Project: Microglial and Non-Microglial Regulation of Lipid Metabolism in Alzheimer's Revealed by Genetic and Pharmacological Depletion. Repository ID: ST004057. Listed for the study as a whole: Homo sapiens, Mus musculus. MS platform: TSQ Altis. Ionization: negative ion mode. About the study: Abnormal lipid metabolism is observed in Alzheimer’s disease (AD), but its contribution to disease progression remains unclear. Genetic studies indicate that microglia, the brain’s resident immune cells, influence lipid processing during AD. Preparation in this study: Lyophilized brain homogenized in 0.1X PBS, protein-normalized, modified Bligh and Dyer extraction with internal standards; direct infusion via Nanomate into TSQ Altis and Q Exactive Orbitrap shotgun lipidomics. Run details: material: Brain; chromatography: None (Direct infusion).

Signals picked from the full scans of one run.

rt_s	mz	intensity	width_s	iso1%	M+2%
32	683.4	8.6e4	5	-	-
32	647.3	8.5e4	6	-	-
32	722.9	8.2e4	16	-	-
32	929.4	8.0e4	14	-	-
32	911.2	7.0e4	6	-	-
32	625.2	6.5e4	10	-	-
33	744.5	1.3e5	22	-	-
33	738.2	1.1e5	14	-	-
33	826.7	9.9e4	10	-	-
33	663.9	9.3e4	14	-	-
33	756.8	8.7e4	6	-	-
33	969.8	8.0e4	9	-	-
33	878.8	7.9e4	6	-	-
33	986.7	7.9e4	27	-	-
33	760.6	7.6e4	4	-	-
33	922.6	7.3e4	26	-	-
33	613.8	7.3e4	17	-	-
33	900.1	6.8e4	4	-	-
33	996.9	6.4e4	7	-	-
33	913.9	6.3e4	6	-	-
33	856.3	6.1e4	6	-	-
33	999.0	5.5e4	6	-	-
34	740.3	1.1e5	34	-	-
34	826.2	9.4e4	39	-	-
34	853.6	8.9e4	22	-	-
34	939.9	8.6e4	7	-	-
34	831.9	8.2e4	6	-	-
34	976.0	8.1e4	14	-	-
34	668.2	8.0e4	13	-	-
34	975.1	7.7e4	19	-	-
34	778.2	1.5e5	6	-	-
34	810.0	1.2e5	6	-	-
34	841.5	1.2e5	10	-	-
34	633.1	1.1e5	14	-	-
34	875.4	8.7e4	16	-	-
34	981.7	8.3e4	6	-	-
34	695.3	8.2e4	23	-	-
34	933.5	8.0e4	25	-	-
34	901.1	7.7e4	9	-	-
34	623.4	7.4e4	12	-	-
34	991.2	7.2e4	11	-	-
34	958.1	6.7e4	9	-	-
35	785.8	1.0e5	10	-	-
35	736.3	9.6e4	18	-	-
35	679.9	9.5e4	6	-	-
35	872.4	8.1e4	14	-	-
35	632.2	7.9e4	12	-	-
35	953.9	7.8e4	10	-	-
35	914.7	7.7e4	6	73	-
35	952.9	7.5e4	19	-	-
35	663.2	7.1e4	10	-	-
35	967.1	6.8e4	21	-	-
35	980.2	6.5e4	21	-	-
36	743.2	1.2e5	22	-	-
36	719.8	9.8e4	16	-	-
36	968.9	9.2e4	5	-	-
36	858.8	8.8e4	8	-	-
36	876.0	8.2e4	7	-	-
36	915.6	7.9e4	7	-	-
36	699.8	7.5e4	12	-	-
36	941.7	7.3e4	7	-	-
36	913.5	7.2e4	10	-	-
36	616.1	6.1e4	6	-	-
37	808.1	1.2e5	15	-	-
37	620.8	9.3e4	38	-	-
37	674.5	8.9e4	27	-	-
37	881.2	8.5e4	21	-	-
37	867.1	8.0e4	13	-	-
37	895.0	7.8e4	26	80	-
37	651.8	7.6e4	22	-	-
37	609.7	7.5e4	10	-	-
37	919.5	6.5e4	14	-	-
37	998.2	5.6e4	6	-	-
38	690.8	1.0e5	29	-	-
38	610.1	1.0e5	25	-	-
38	837.7	9.9e4	7	-	-
38	640.7	9.4e4	28	-	-
38	717.9	9.0e4	8	-	-
38	960.8	9.0e4	6	-	-
38	740.6	8.1e4	6	-	-
38	707.7	7.9e4	10	-	-
38	653.1	7.7e4	22	-	-
38	667.2	7.3e4	10	-	-
38	959.0	7.2e4	18	-	-
38	983.6	6.6e4	16	-	-
38	987.7	6.6e4	8	-	-
38	978.9	5.2e4	10	-	-
38	777.8	1.3e5	6	-	-
38	765.2	1.1e5	12	-	-
38	799.0	9.8e4	5	-	-
38	724.1	8.8e4	14	-	-
38	691.3	8.7e4	12	-	-
38	755.8	8.5e4	13	-	-
38	934.1	8.2e4	16	-	-
38	948.3	7.8e4	15	-	-
38	607.2	6.3e4	4	-	-
38	972.0	5.2e4	7	-	-
39	659.4	1.3e5	27	64	-
39	850.2	1.0e5	21	-	-
39	636.8	1.0e5	13	-	-
